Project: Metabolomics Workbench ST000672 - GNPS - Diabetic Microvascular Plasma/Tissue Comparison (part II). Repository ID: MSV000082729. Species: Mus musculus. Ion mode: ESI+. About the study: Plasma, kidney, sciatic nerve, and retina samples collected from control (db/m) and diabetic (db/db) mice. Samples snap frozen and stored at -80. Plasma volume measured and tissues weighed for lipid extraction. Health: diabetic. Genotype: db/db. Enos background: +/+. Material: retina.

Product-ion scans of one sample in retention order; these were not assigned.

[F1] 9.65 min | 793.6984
521.455 : 3%; 522.451 : 3%; 651.537 : 6%; 652.533 : 100%; 735.572 : 14%; 793.701 : 61%

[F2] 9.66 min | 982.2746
221.084 : 2%; 281.053 : 5%; 282.051 : 2%; 283.054 : 1%; 355.072 : 4%; 356.072 : 2%; 357.070 : 2%; 429.089 : 4%; 430.090 : 3%; 431.094 : 4%; 503.107 : 3%; 504.115 : 2%; 505.105 : 4%; 655.482 : 1%; 964.733 : 12%; 965.722 : 3%; 965.770 : 2%; 982.276 : 100%

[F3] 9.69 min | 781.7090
59.064 : 4%; 223.047 : 3%; 390.304 : 2%; 475.334 : 4%; 476.333 : 3%; 508.443 : 4%; 509.447 : 5%; 510.454 : 5%; 522.460 : 2%; 523.455 : 2%; 536.476 : 3%; 537.479 : 2%; 722.550 : 3%; 728.613 : 3%; 746.627 : 23%; 763.662 : 2%; 764.639 : 4%; 781.702 : 100%

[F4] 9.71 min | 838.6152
88.112 : 1%; 184.073 : 3%; 521.258 : 2%; 565.494 : 1%; 652.531 : 1%; 652.545 : 1%; 653.544 : 14%; 697.507 : 8%; 723.530 : 2%; 756.550 : 4%; 761.503 : 15%; 773.541 : 13%; 778.483 : 1%; 779.564 : 1%; 791.556 : 10%; 803.595 : 1%; 821.605 : 1%; 838.625 : 100%

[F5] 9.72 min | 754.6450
203.178 : 7%; 259.242 : 16%; 271.243 : 7%; 285.254 : 7%; 346.271 : 10%; 409.386 : 51%; 467.415 : 9%; 481.425 : 43%; 495.441 : 100%; 509.458 : 84%; 523.472 : 45%; 537.488 : 27%; 551.500 : 9%; 571.463 : 13%; 695.474 : 15%; 718.732 : 7%; 735.726 : 7%; 736.748 : 70%

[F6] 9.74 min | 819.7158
59.063 : 6%; 184.073 : 5%; 429.239 : 9%; 521.453 : 1%; 522.456 : 1%; 547.469 : 1%; 548.473 : 3%; 574.508 : 2%; 634.585 : 2%; 678.556 : 1%; 699.486 : 1%; 702.716 : 3%; 704.637 : 1%; 718.564 : 1%; 732.554 : 10%; 761.590 : 21%; 802.701 : 1%; 819.718 : 100%

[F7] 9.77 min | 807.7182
59.064 : 8%; 184.073 : 54%; 185.075 : 8%; 535.464 : 3%; 550.488 : 4%; 720.540 : 3%; 804.998 : 4%; 805.078 : 3%; 807.717 : 100%

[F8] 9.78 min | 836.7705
88.113 : 11%; 184.073 : 33%; 185.075 : 6%; 532.748 : 6%; 549.486 : 4%; 651.533 : 100%; 695.507 : 38%; 735.569 : 15%; 836.766 : 61%

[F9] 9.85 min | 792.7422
285.243 : 4%; 493.420 : 15%; 495.442 : 8%; 507.441 : 4%; 519.442 : 16%; 521.456 : 100%; 533.454 : 6%; 535.469 : 14%; 547.472 : 32%; 549.487 : 27%; 575.502 : 11%; 651.534 : 31%; 734.567 : 4%

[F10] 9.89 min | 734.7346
184.074 : 100%; 292.298 : 8%; 320.332 : 4%; 698.717 : 5%; 716.727 : 44%

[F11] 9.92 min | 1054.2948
147.070 : 1%; 184.072 : 2%; 221.084 : 2%; 281.053 : 5%; 341.009 : 1%; 341.027 : 2%; 355.071 : 10%; 415.045 : 1%; 429.090 : 7%; 489.050 : 1%; 503.093 : 1%; 503.110 : 3%; 577.122 : 1%; 577.145 : 1%; 871.699 : 1%; 995.724 : 1%; 1037.264 : 2%; 1054.292 : 100%

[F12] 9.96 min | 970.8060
311.237 : 4%; 312.241 : 4%; 313.273 : 6%; 314.278 : 4%; 623.502 : 36%; 624.508 : 95%; 625.511 : 100%; 696.506 : 12%; 697.509 : 20%; 845.546 : 5%; 885.672 : 18%; 935.711 : 4%; 953.747 : 27%; 967.677 : 4%

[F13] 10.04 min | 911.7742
59.062 : 3%; 550.498 : 1%; 593.254 : 1%; 725.558 : 1%; 726.531 : 3%; 726.557 : 3%; 762.537 : 1%; 810.550 : 1%; 810.603 : 4%; 818.521 : 3%; 826.707 : 5%; 829.538 : 2%; 832.538 : 3%; 848.576 : 1%; 850.568 : 1%; 851.640 : 1%; 894.651 : 1%; 911.774 : 100%

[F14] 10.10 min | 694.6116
457.365 : 4%; 579.534 : 100%; 677.590 : 7%; 694.611 : 25%

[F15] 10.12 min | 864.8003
88.114 : 7%; 100.113 : 3%; 184.074 : 3%; 562.508 : 1%; 679.553 : 1%; 723.525 : 2%; 726.708 : 3%; 762.603 : 2%; 763.601 : 7%; 777.555 : 1%; 782.562 : 3%; 782.601 : 1%; 806.568 : 13%; 829.724 : 1%; 829.769 : 6%; 847.746 : 1%; 861.966 : 1%; 864.796 : 100%

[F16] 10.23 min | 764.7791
102.129 : 10%; 184.073 : 10%; 185.075 : 3%; 368.388 : 5%; 396.423 : 3%; 579.531 : 11%; 623.503 : 34%; 728.753 : 5%; 746.772 : 67%; 764.783 : 100%

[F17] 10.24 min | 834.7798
184.074 : 18%; 535.473 : 43%; 537.488 : 16%; 547.471 : 13%; 549.489 : 35%; 561.489 : 36%; 563.504 : 100%; 575.503 : 37%; 577.520 : 14%; 589.517 : 8%; 591.535 : 4%; 817.728 : 3%

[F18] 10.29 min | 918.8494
612.884 : 8%; 613.890 : 100%; 614.894 : 43%; 918.844 : 15%

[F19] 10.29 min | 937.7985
59.063 : 3%; 523.477 : 1%; 551.500 : 1%; 591.525 : 1%; 592.534 : 1%; 604.536 : 1%; 801.692 : 1%; 806.588 : 1%; 836.622 : 1%; 855.690 : 1%; 855.739 : 1%; 877.684 : 10%; 879.569 : 1%; 879.739 : 2%; 919.880 : 1%; 919.922 : 1%; 920.800 : 1%; 937.790 : 100%

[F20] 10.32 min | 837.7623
184.073 : 3%; 537.483 : 3%; 538.488 : 6%; 549.486 : 3%; 550.489 : 6%; 552.506 : 4%; 563.490 : 2%; 563.513 : 3%; 564.507 : 9%; 565.522 : 3%; 566.522 : 5%; 577.519 : 4%; 578.519 : 6%; 591.535 : 2%; 592.542 : 2%; 652.536 : 18%; 696.503 : 8%; 837.763 : 100%

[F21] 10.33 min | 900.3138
552.504 : 15%; 577.518 : 23%; 578.519 : 40%; 579.526 : 13%; 595.847 : 25%; 596.856 : 15%; 600.503 : 7%; 601.519 : 68%; 603.534 : 32%; 611.885 : 15%; 612.891 : 16%; 613.893 : 7%; 625.517 : 12%; 626.520 : 33%; 627.526 : 15%; 882.761 : 24%; 883.766 : 20%; 900.305 : 100%

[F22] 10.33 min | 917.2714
611.879 : 13%; 612.884 : 100%; 613.891 : 69%; 614.894 : 7%

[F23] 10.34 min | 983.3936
88.113 : 10%; 100.116 : 1%; 102.131 : 1%; 626.510 : 2%; 923.297 : 7%; 924.337 : 2%; 925.284 : 1%; 925.320 : 3%; 966.725 : 1%; 983.390 : 100%

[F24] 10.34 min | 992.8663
88.112 : 4%; 184.073 : 14%; 545.523 : 4%; 577.534 : 1%; 828.568 : 2%; 907.774 : 19%; 924.264 : 3%; 924.307 : 3%; 932.681 : 7%; 932.726 : 2%; 933.671 : 4%; 933.697 : 3%; 956.685 : 5%; 992.852 : 100%

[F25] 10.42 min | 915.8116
609.864 : 6%; 610.872 : 55%; 611.878 : 100%; 612.885 : 76%; 613.891 : 30%; 614.892 : 4%; 915.808 : 7%

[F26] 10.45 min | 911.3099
605.842 : 1%; 606.847 : 18%; 607.854 : 23%; 608.859 : 20%; 609.865 : 19%; 610.869 : 14%; 611.877 : 8%; 612.885 : 5%; 613.888 : 2%; 905.761 : 1%; 911.308 : 100%

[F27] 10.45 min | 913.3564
607.851 : 7%; 608.860 : 85%; 609.868 : 100%; 610.873 : 84%; 611.879 : 60%; 612.884 : 35%; 613.888 : 16%

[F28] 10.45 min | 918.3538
612.885 : 17%; 613.890 : 79%; 614.897 : 16%; 918.347 : 100%

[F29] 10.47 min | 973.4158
74.098 : 41%; 88.114 : 7%; 184.076 : 13%; 422.398 : 10%; 830.732 : 100%; 848.551 : 58%; 908.645 : 15%

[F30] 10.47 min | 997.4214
83.084 : 1%; 88.114 : 1%; 100.113 : 5%; 102.125 : 1%; 612.882 : 1%; 814.655 : 1%; 929.735 : 3%; 931.774 : 2%; 939.283 : 3%; 997.415 : 100%
